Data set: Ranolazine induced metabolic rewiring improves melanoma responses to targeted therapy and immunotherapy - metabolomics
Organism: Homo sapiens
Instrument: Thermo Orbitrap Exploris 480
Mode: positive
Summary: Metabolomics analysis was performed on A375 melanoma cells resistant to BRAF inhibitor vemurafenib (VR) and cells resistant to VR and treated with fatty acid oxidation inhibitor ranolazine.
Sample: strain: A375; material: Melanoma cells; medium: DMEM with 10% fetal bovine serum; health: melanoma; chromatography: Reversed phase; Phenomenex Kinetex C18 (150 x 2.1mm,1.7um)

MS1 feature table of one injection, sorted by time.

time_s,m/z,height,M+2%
132,90.008,2.7e5,-
132,258.279,1.4e5,-
132,99.014,1.4e5,-
132,584.322,1.2e5,-
132,542.426,9.7e4,-
132,201.185,8.4e4,-
132,112.519,5.9e4,-
132,137.133,5.5e4,-
132,421.766,5.5e4,-
132,604.288,4.8e4,-
132,183.174,4.3e4,-
132,454.374,1.0e5,-
133,256.227,2.1e5,-
133,347.279,9.4e4,-
133,410.348,6.8e4,-
133,278.132,4.3e4,-
133,329.269,3.0e5,-
133,480.202,1.4e5,-
133,212.201,8.5e4,-
133,110.009,4.7e4,-
133,311.258,4.7e4,-
133,139.963,4.2e4,-
133,191.143,2.6e5,-
133,369.262,4.9e4,-
134,544.406,5.0e4,-
134,101.071,5.5e5,-
134,98.071,1.9e5,-
134,96.068,1.6e5,-
134,101.107,1.3e5,-
134,172.956,1.2e5,-
134,235.133,8.9e4,-
134,500.379,8.8e4,-
134,367.332,8.8e4,-
134,152.082,7.4e4,-
134,496.384,5.9e4,-
134,452.358,5.5e4,-
134,139.123,5.3e4,-
134,540.411,4.4e4,-
134,181.108,4.3e4,-
134,302.233,1.8e5,-
